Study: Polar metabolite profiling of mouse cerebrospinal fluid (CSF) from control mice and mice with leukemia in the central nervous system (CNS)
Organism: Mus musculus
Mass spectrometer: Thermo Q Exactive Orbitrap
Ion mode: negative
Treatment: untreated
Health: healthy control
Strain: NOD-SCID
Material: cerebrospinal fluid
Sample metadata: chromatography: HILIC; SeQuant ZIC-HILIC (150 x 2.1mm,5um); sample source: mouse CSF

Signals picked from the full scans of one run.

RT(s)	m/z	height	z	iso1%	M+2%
11	88.004	8.2e5	-	-	-
12	109.041	7.4e5	-	-	-
18	123.902	9.8e5	-	-	-
24	96.970	9.7e5	-	-	-
26	89.024	2.3e6	-	-	-
65	75.009	9.4e5	-	-	-
67	120.067	9.1e5	-	-	-
68	109.041	6.4e5	-	-	-
76	88.004	6.4e5	-	-	-
88	109.041	6.3e5	1	6	-
90	117.019	1.5e6	-	-	-
94	120.067	8.9e5	-	-	-
96	124.040	7.4e5	-	-	-
102	529.306	7.1e5	-	-	-
103	362.971	7.3e5	-	-	-
103	123.902	6.3e5	-	-	-
103	640.403	4.7e5	-	-	-
103	693.411	4.7e5	-	-	-
104	485.280	1.5e6	-	-	-
104	485.992	4.8e5	-	-	-
104	435.958	5.2e6	-	-	-
104	441.254	3.4e6	1	16	-
104	155.993	2.8e6	-	-	-
104	310.178	2.4e6	-	-	-
104	326.188	2.1e6	-	-	-
104	318.981	7.2e5	-	-	-
104	317.143	4.7e5	-	-	-
105	299.149	3.5e6	1	22	-
105	268.983	5.9e5	-	-	-
106	354.205	1.7e6	-	-	-
106	299.159	1.4e6	-	-	-
106	327.164	1.1e6	-	-	-
106	279.164	8.1e5	-	-	-
106	251.133	7.5e5	-	-	-
106	339.200	6.5e5	-	-	-
106	339.164	5.6e5	-	-	-
106	81.688	5.6e5	-	-	-
107	691.153	3.5e6	1	31	-
107	661.123	7.2e5	-	-	-
107	736.179	5.2e6	-	-	-
107	733.182	4.4e6	1	38	-
107	723.159	3.6e6	-	-	-
107	777.209	1.6e6	-	-	-
107	719.145	1.3e6	-	-	-
107	868.987	1.2e6	-	-	-
107	154.996	1.2e6	-	-	-
107	798.254	1.1e6	-	-	-
107	323.169	9.8e5	-	-	-
107	218.986	7.8e5	-	-	-
107	325.148	7.5e5	-	-	-
107	516.030	6.7e5	-	-	-
108	341.061	6.8e5	-	-	-
109	243.016	5.6e6	-	-	-
109	276.988	5.0e6	-	-	-
109	420.034	4.7e6	-	-	-
109	180.013	3.8e6	-	-	-
109	248.080	3.7e6	2	40	-
109	749.194	3.6e6	1	40	-
109	244.009	2.7e6	-	-	-
109	878.977	2.4e6	-	-	-
109	737.174	2.1e6	1	47	-
109	228.023	2.1e6	-	-	-
109	815.032	1.7e6	-	-	-
109	305.019	1.6e6	-	-	-
109	154.003	1.4e6	-	-	-
109	410.979	1.4e6	-	-	-
109	269.122	1.4e6	-	-	-
109	179.017	1.3e6	-	-	-
109	226.009	1.2e6	-	-	-
109	398.231	1.2e6	-	-	-
109	388.061	1.1e6	-	-	-
109	707.144	1.1e6	-	-	-
109	237.117	1.1e6	-	-	-
109	269.212	1.0e6	-	-	-
109	94.224	9.8e5	-	-	-
109	296.141	9.6e5	-	-	-
109	416.948	8.6e5	-	-	-
109	76.575	8.1e5	-	-	-
109	281.143	8.1e5	-	-	-
109	486.940	7.6e5	-	-	-
109	583.361	7.5e5	-	-	-
109	135.986	6.8e5	-	-	-
109	327.181	6.2e5	-	-	-
109	110.991	6.1e5	-	-	-
109	308.990	5.6e5	-	-	-
109	799.256	4.8e5	-	-	-
110	391.025	2.6e6	1	32	-
110	259.985	2.1e6	-	-	-
110	283.138	1.9e6	-	-	-
110	506.979	1.7e6	-	-	-
110	290.990	9.5e5	-	-	-
110	423.228	6.7e5	-	-	-
110	275.980	4.8e6	-	-	-
110	408.981	4.7e6	1	14	-
110	94.114	4.6e6	-	-	-
110	295.138	4.1e6	-	-	-
110	335.009	3.9e6	1	22	28
110	260.993	3.2e6	-	-	-
110	94.113	2.9e6	-	-	-
110	123.999	2.4e6	-	-	-
